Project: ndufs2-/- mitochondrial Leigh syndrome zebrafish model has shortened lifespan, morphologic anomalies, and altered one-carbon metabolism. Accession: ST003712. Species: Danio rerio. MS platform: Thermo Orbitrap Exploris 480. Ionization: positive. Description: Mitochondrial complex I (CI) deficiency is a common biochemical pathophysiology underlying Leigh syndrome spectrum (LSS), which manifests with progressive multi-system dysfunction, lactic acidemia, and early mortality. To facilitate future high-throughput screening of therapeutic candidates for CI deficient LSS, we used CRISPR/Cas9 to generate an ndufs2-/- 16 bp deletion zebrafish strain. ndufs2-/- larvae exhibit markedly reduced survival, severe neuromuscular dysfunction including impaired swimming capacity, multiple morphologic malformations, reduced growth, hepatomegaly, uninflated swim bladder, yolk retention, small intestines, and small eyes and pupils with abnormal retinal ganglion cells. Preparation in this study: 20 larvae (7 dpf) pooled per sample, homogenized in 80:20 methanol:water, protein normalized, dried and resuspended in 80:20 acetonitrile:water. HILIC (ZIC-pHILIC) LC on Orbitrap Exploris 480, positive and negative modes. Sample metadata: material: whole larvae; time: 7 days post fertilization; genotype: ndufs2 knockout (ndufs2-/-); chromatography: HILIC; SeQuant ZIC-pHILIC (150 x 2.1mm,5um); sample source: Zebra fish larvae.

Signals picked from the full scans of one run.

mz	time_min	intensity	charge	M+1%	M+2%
212.096	0.62	7.2e6	-	-	-
114.066	0.64	5.4e6	1	4	-
122.081	0.67	7.9e6	1	4	-
212.096	0.69	8.5e6	1	8	4
118.086	0.69	3.2e6	1	5	1
112.112	0.69	2.4e6	-	-	-
210.134	0.71	2.2e6	-	-	-
118.086	0.76	2.9e6	-	-	-
130.159	0.76	2.5e6	-	-	-
114.066	0.79	5.9e6	-	-	-
577.520	0.81	3.0e6	-	-	-
637.306	0.83	1.4e7	1	36	7
788.617	0.83	8.8e6	-	-	-
654.333	0.83	7.8e6	1	34	-
786.601	0.83	7.6e6	-	-	-
473.265	0.83	4.7e6	1	29	-
695.359	0.83	4.3e6	1	43	-
660.578	0.83	2.2e6	1	40	-
625.541	0.83	2.2e6	1	37	-
415.212	0.86	2.2e7	1	24	-
84.510	0.86	6.7e6	-	-	-
432.239	0.86	6.4e6	1	27	-
735.573	0.86	5.6e6	-	-	-
453.168	0.86	3.0e6	1	27	-
811.605	0.86	3.0e6	-	-	-
400.379	0.88	2.0e6	-	-	-
832.586	0.90	9.7e6	1	60	-
793.594	0.90	8.5e6	-	-	-
878.571	0.90	6.8e6	1	59	11
836.608	0.90	5.3e6	1	17	-
790.575	0.90	4.4e6	-	-	-
852.555	0.90	3.9e6	1	53	-
804.555	0.90	3.7e6	1	41	-
782.561	0.90	3.5e6	-	-	-
772.586	0.90	3.0e6	1	45	-
828.553	0.90	2.9e6	-	-	-
746.607	0.90	2.6e6	-	-	-
768.591	0.90	2.6e6	-	-	-
854.571	0.90	2.4e6	1	61	-
767.579	0.90	2.2e6	-	-	-
776.560	0.90	2.2e6	-	-	-
820.623	0.90	2.1e6	-	-	-
744.591	0.90	2.1e6	-	-	-
744.555	0.93	3.1e6	1	45	-
810.592	0.93	2.1e6	-	-	-
84.622	0.95	5.2e6	-	-	-
778.539	0.95	2.3e6	1	52	-
768.555	0.95	2.2e6	1	52	-
89.619	0.95	2.0e6	-	-	-
760.586	0.98	3.2e8	1	44	11
806.570	0.98	2.1e8	1	50	11
758.570	0.98	5.1e7	1	45	-
780.555	0.98	4.5e7	1	51	-
834.602	0.98	3.9e7	1	48	6
732.555	0.98	3.6e7	1	40	-
782.570	0.98	2.9e7	1	43	-
788.617	0.98	2.3e7	-	-	-
734.570	0.98	2.3e7	1	46	10
792.591	0.98	1.8e7	-	-	-
746.570	0.98	1.2e7	-	-	-
84.510	0.98	1.2e7	-	-	-
774.602	0.98	9.1e6	1	48	11
787.605	0.98	9.0e6	-	-	-
785.589	0.98	7.9e6	-	-	-
89.619	0.98	7.7e6	-	-	-
820.586	0.98	7.3e6	1	46	14
756.555	0.98	5.6e6	1	44	-
720.555	0.98	5.1e6	-	-	-
707.542	0.98	4.2e6	-	-	-
766.575	0.98	4.0e6	-	-	-
89.731	0.98	3.8e6	-	-	-
184.074	0.98	3.4e6	-	-	-
790.624	0.98	3.0e6	1	23	-
794.571	0.98	2.4e6	-	-	-
812.618	0.98	2.4e6	1	64	-
798.542	0.98	2.4e6	1	45	-
791.579	0.98	2.4e6	-	-	-
718.575	0.98	2.0e6	1	46	-
786.602	1.05	2.1e7	-	-	-
784.586	1.05	1.7e7	-	-	-
789.621	1.05	1.0e7	-	-	-
706.539	1.05	9.5e6	-	-	-
763.595	1.05	5.8e6	-	-	-
747.574	1.05	5.6e6	-	-	-
84.622	1.05	5.2e6	-	-	-
830.570	1.05	3.8e6	-	-	-
864.624	1.05	3.4e6	1	50	-
734.561	1.05	3.0e6	-	-	-
721.558	1.05	2.1e6	1	27	-
84.621	1.07	4.9e6	-	-	-
818.639	1.07	4.2e6	1	49	-
809.579	1.07	3.4e6	-	-	-
748.586	1.07	2.7e6	1	43	-
718.539	1.07	2.1e6	-	-	-
741.591	1.14	6.3e6	-	-	-
564.360	1.14	2.4e6	1	22	-
520.334	1.19	2.8e6	-	-	-
703.576	1.22	3.1e7	1	40	8
789.621	1.22	6.9e6	-	-	-
428.374	1.22	6.6e6	-	-	-
476.307	1.22	4.1e6	1	19	-
742.595	1.22	2.6e6	1	29	-
432.281	1.24	5.6e6	1	22	-
749.532	1.24	3.0e6	-	-	-
705.591	1.24	2.3e6	-	-	-
426.358	1.24	2.0e6	1	27	-
388.255	1.29	7.2e6	1	17	-
344.228	1.31	8.6e6	1	14	-
327.202	1.31	2.8e6	1	16	-
568.340	1.31	2.1e6	1	28	-
522.356	1.31	2.0e6	-	-	-
283.176	1.34	5.0e6	1	12	-
300.202	1.36	7.0e6	1	14	-
792.555	1.38	1.8e7	1	47	11
764.523	1.38	1.5e7	1	50	19
788.618	1.38	1.2e7	-	-	-
748.529	1.38	6.5e6	-	-	-
524.372	1.38	6.4e6	1	35	-
112.112	1.38	3.3e6	1	8	-
721.586	1.38	3.0e6	1	51	11
768.555	1.38	2.3e6	-	-	-
189.124	1.38	2.0e6	-	-	-
192.160	1.41	2.6e7	-	-	-
239.149	1.41	1.1e7	1	8	-
400.343	1.41	6.6e6	1	25	-
256.176	1.41	4.0e6	1	11	-
114.091	1.43	4.5e6	-	-	-
195.123	1.48	1.1e7	1	9	-
192.160	1.50	8.4e7	1	9	-
181.026	1.50	3.5e6	-	-	-
174.149	1.53	5.4e6	1	11	-
192.160	1.57	7.8e7	1	0	-
496.341	1.57	2.5e7	1	24	3
482.325	1.60	1.3e7	1	23	2
454.294	1.60	6.9e6	1	22	-
122.081	1.60	6.2e6	-	-	-
282.280	1.60	2.7e6	1	20	-
438.299	1.60	2.2e6	1	30	-
300.290	1.60	2.0e6	1	21	-
343.296	1.60	1.9e6	1	21	-
279.171	1.62	2.7e6	-	-	-
151.097	1.62	2.5e6	-	-	-
208.155	1.65	3.3e7	1	10	-
245.186	1.65	9.8e6	-	-	-
231.171	1.65	6.9e6	-	-	-
206.139	1.65	3.2e6	-	-	-
314.233	1.65	2.8e6	1	17	-
226.181	1.65	2.4e6	-	-	-
312.218	1.65	2.2e6	-	-	-
124.087	1.65	2.1e6	-	-	-
332.219	1.65	2.0e6	-	-	-
550.342	1.67	1.3e7	1	26	4
417.337	1.67	1.1e7	1	28	4
247.167	1.67	4.5e6	1	14	-
399.326	1.67	3.2e6	1	29	-
470.385	1.67	3.0e6	1	31	-
286.202	1.67	2.3e6	-	-	-
836.545	1.69	8.4e6	1	49	12
526.315	1.69	2.0e6	1	26	-
260.186	1.77	2.3e6	1	13	-
114.066	1.79	7.2e6	-	-	-
735.574	1.84	3.2e6	-	-	-
785.590	1.86	2.2e6	-	-	-
171.150	2.08	2.3e6	-	-	-
114.066	2.19	7.9e6	-	-	-
122.081	2.31	7.6e6	-	-	-
732.555	2.31	7.0e6	-	-	-
758.571	2.34	1.1e7	-	-	-
246.170	2.34	3.7e6	-	-	-
758.571	2.41	1.1e7	-	-	-
732.555	2.41	8.1e6	-	-	-
114.066	2.41	6.9e6	-	-	-
788.618	2.41	6.5e6	-	-	-
746.571	2.41	3.2e6	-	-	-
84.510	2.41	3.1e6	-	-	-
122.081	2.60	8.0e6	-	-	-
114.066	2.60	7.8e6	1	6	-
170.129	2.62	4.6e6	-	-	-
246.171	2.65	4.9e6	-	-	-
122.081	2.69	8.2e6	-	-	-
786.603	2.74	4.5e6	-	-	-
210.134	2.86	2.5e6	-	-	-
122.081	2.89	9.3e6	1	4	-
134.082	2.89	5.5e6	1	6	-
170.129	2.96	5.1e6	-	-	-
112.112	2.96	2.8e6	-	-	-
134.081	2.98	5.7e6	-	-	-
118.087	2.98	2.9e6	-	-	-
112.112	3.17	2.8e6	-	-	-
84.510	3.17	2.5e6	-	-	-
122.081	3.20	8.2e6	-	-	-
170.129	3.20	5.9e6	-	-	-
786.603	3.22	4.7e6	-	-	-
788.618	3.24	6.5e6	-	-	-
122.081	3.41	7.0e6	-	-	-
746.571	3.48	3.0e6	-	-	-
170.129	3.51	6.7e6	-	-	-
788.618	3.51	6.3e6	-	-	-
786.603	3.51	4.4e6	-	-	-
112.112	3.51	2.9e6	-	-	-
212.096	3.53	5.7e6	-	-	-
786.603	3.60	4.2e6	-	-	-
114.066	3.67	5.8e6	-	-	-
170.129	3.70	8.0e6	-	-	-
122.081	3.70	6.8e6	-	-	-
222.063	3.70	2.5e6	-	-	-
122.081	3.74	6.5e6	-	-	-
170.129	3.79	6.8e6	-	-	-
758.571	3.82	7.2e6	-	-	-
786.603	3.82	3.7e6	-	-	-
798.543	3.82	2.4e6	1	43	-
170.129	3.84	7.7e6	-	-	-
268.105	3.84	2.6e6	-	-	-
118.087	3.94	2.4e6	-	-	-
122.081	3.96	5.0e6	-	-	-
170.129	4.10	6.9e6	-	-	-
268.105	4.10	3.7e6	1	13	-
150.113	4.20	2.3e6	1	7	-
170.129	4.24	6.9e6	-	-	-
114.066	4.32	4.9e6	-	-	-
122.081	4.32	3.4e6	-	-	-
134.118	4.34	2.8e6	1	7	-
114.066	4.41	5.5e6	-	-	-
170.129	4.44	8.0e6	-	-	-
296.100	4.58	2.3e7	-	-	-
114.066	4.58	5.7e6	-	-	-
194.068	4.63	5.4e6	-	-	-
114.066	4.63	5.1e6	-	-	-
170.129	4.65	1.3e7	1	9	1
232.155	4.65	8.4e6	1	12	-
788.618	4.65	2.0e6	-	-	-
137.046	4.70	1.2e7	1	10	-
194.068	4.75	1.0e7	1	9	-
591.192	4.75	8.2e6	1	23	3
218.068	4.75	6.8e6	1	9	-
208.083	4.75	6.8e6	1	9	-
138.055	4.75	2.8e6	1	9	-
354.153	4.75	2.3e6	1	17	-
236.078	4.77	1.8e8	1	0	1
296.100	4.77	1.1e8	1	13	1
278.089	4.77	7.5e7	1	12	1
137.046	4.77	5.3e7	1	2	1
237.082	4.77	1.8e7	1	6	1
334.056	4.77	1.6e7	1	11	7
166.073	4.77	5.4e6	1	6	-
297.097	4.77	2.3e6	1	10	7
137.046	4.79	5.7e7	-	-	-
318.082	4.79	2.6e7	1	13	1
613.174	4.79	5.9e6	1	24	3
237.076	4.79	3.3e6	1	11	-
130.159	4.82	5.9e6	1	9	-
137.046	4.84	7.2e7	1	6	-
218.139	4.84	1.7e7	-	-	-
122.081	4.84	4.3e6	-	-	-
195.099	4.84	3.2e6	1	11	-
137.046	4.89	7.3e7	1	5	-
218.139	4.91	3.7e7	-	-	-
159.028	4.91	5.4e6	1	7	-
192.088	4.91	2.7e6	1	9	-
238.094	4.94	7.9e7	1	10	1
137.046	4.94	7.7e7	1	5	-
260.076	4.94	1.4e7	1	10	1
175.002	4.94	4.8e6	1	6	7
220.083	4.94	2.8e6	-	-	-
276.050	4.96	5.6e6	1	9	7
294.084	4.98	2.3e6	-	-	-
114.066	5.01	5.9e6	-	-	-
218.139	5.03	5.2e7	1	0	1
219.143	5.03	5.6e6	1	5	-
122.081	5.03	5.4e6	-	-	-
229.155	5.03	4.5e6	-	-	-
241.155	5.08	1.3e7	1	13	1
294.084	5.08	3.4e6	1	12	-
218.139	5.13	4.4e7	-	-	-
229.155	5.13	8.3e6	1	12	-
118.087	5.13	3.5e6	-	-	-
126.067	5.20	1.9e6	1	6	-
194.068	5.22	5.7e6	1	8	-
236.078	5.25	5.7e7	-	-	-
146.118	5.25	3.5e6	-	-	-
144.102	5.25	3.0e6	1	8	-
114.067	5.27	4.4e6	-	-	-
166.087	5.32	2.6e6	-	-	-
285.145	5.34	1.0e7	1	14	1
118.087	5.34	4.1e6	-	-	-
118.086	5.36	7.5e6	-	-	-
114.066	5.36	5.0e6	-	-	-
122.081	5.36	4.4e6	-	-	-
261.145	5.36	2.9e6	1	12	-
166.087	5.39	3.0e7	-	-	-
118.087	5.39	2.1e7	-	-	-
176.140	5.39	4.4e6	-	-	-
120.081	5.39	3.7e6	-	-	-
132.102	5.39	2.6e6	-	-	-
262.166	5.39	2.0e6	1	11	-
204.124	5.41	9.5e6	-	-	-
146.118	5.41	5.2e6	1	8	-
150.078	5.41	4.3e6	1	7	-
118.087	5.46	1.5e8	1	12	-
86.097	5.46	4.6e6	1	9	-
140.069	5.46	3.9e6	-	-	-
176.140	5.49	2.6e7	1	6	-
118.087	5.51	3.6e8	1	7	-
132.102	5.51	1.3e8	1	14	-
321.203	5.51	3.6e6	-	-	-
166.087	5.53	8.4e7	1	10	-
176.140	5.53	3.4e7	-	-	-
156.043	5.53	1.1e7	1	6	-
86.097	5.56	4.6e7	-	-	-
257.148	5.56	1.2e7	1	11	1
212.104	5.56	3.3e6	-	-	-
118.086	5.58	4.4e8	1	0	-
132.102	5.58	3.5e8	1	0	-
204.124	5.58	1.7e8	1	0	1
137.046	5.58	3.2e6	1	10	-
132.102	5.60	4.4e8	1	0	-
204.124	5.60	1.9e8	1	0	1
86.097	5.60	6.8e7	1	6	-
235.166	5.60	5.6e7	1	11	1
119.090	5.60	2.6e7	1	2	-
321.203	5.60	1.5e7	1	14	-
156.043	5.60	1.3e7	-	-	-
140.069	5.60	9.7e6	1	6	-
273.122	5.60	3.1e6	1	10	8
118.087	5.63	4.6e8	1	0	-
132.102	5.63	4.1e8	1	0	-
86.097	5.63	6.3e7	1	6	-
133.106	5.63	2.8e7	1	3	-
177.143	5.63	2.4e6	1	5	-
132.102	5.65	3.6e8	1	0	-
204.124	5.65	1.8e8	1	11	1
114.066	5.65	6.6e6	-	-	-
118.087	5.68	3.1e8	1	0	-
86.097	5.68	5.6e7	1	7	-
132.102	5.70	2.9e8	-	-	-
176.140	5.70	3.0e7	1	6	-
220.119	5.72	5.6e6	1	8	-
86.097	5.77	5.0e7	-	-	-
165.051	5.77	2.6e6	-	-	-
132.102	5.79	2.8e8	-	-	-
86.097	5.79	6.0e7	-	-	-
212.104	5.79	6.5e6	1	10	-
118.087	5.82	1.1e8	1	0	-
86.097	5.82	6.5e7	-	-	-
176.066	5.82	2.1e6	1	8	-
132.102	5.84	3.1e8	-	-	-
114.066	5.84	5.3e6	-	-	-
190.013	5.84	2.4e6	-	-	-
86.097	5.87	5.4e7	-	-	-
174.039	5.87	6.3e6	-	-	-
212.096	5.87	2.1e6	-	-	-
132.102	5.89	2.2e8	-	-	-
248.150	5.89	1.6e7	1	12	1
162.077	5.89	3.9e6	1	7	-
205.098	5.89	2.6e6	-	-	-
190.013	5.91	1.5e7	-	-	-
182.068	5.91	2.2e6	1	8	-
205.098	5.96	1.7e7	-	-	-
325.089	5.96	9.0e6	1	12	-
122.081	5.96	5.3e6	-	-	-
152.057	5.99	1.1e8	1	0	-
204.135	5.99	8.6e6	-	-	-
153.060	5.99	6.6e6	1	3	-
114.066	5.99	6.0e6	-	-	-
210.110	5.99	3.7e6	-	-	-
150.059	5.99	3.4e6	-	-	-
152.057	6.01	1.2e8	1	0	-
174.039	6.01	2.6e7	1	5	-
627.188	6.01	2.6e7	1	17	2
188.071	6.01	2.1e7	1	12	1
86.097	6.01	1.2e7	-	-	-
303.107	6.01	3.9e6	1	11	-
153.054	6.01	2.3e6	1	6	-
150.059	6.03	1.7e7	-	-	-
153.060	6.03	6.2e6	1	3	-
275.161	6.03	2.4e6	1	14	-
205.098	6.06	2.6e7	1	13	1
188.071	6.06	2.2e7	1	11	1
174.039	6.06	2.2e7	1	6	-
152.058	6.06	2.3e6	-	-	-
189.074	6.08	2.6e6	1	5	-
204.135	6.10	7.1e7	1	9	1
190.013	6.10	1.3e7	-	-	-
146.118	6.10	2.8e6	-	-	-
133.032	6.10	2.2e6	1	7	-
170.129	6.13	3.9e6	1	11	-
204.135	6.15	6.5e7	1	9	1
152.057	6.18	1.9e7	-	-	-
104.071	6.18	6.2e6	1	5	-
220.070	6.20	3.4e6	-	-	-
238.094	6.22	6.0e6	1	9	-
165.051	6.22	4.1e6	-	-	-
198.088	6.25	3.9e8	1	14	-
110.072	6.25	4.8e6	-	-	-
256.141	6.25	4.5e6	1	14	-
180.077	6.25	2.4e6	1	16	-
152.082	6.25	2.4e6	-	-	-
203.140	6.27	2.8e6	-	-	-
258.026	6.27	2.5e6	-	-	-
116.071	6.27	2.0e6	-	-	-
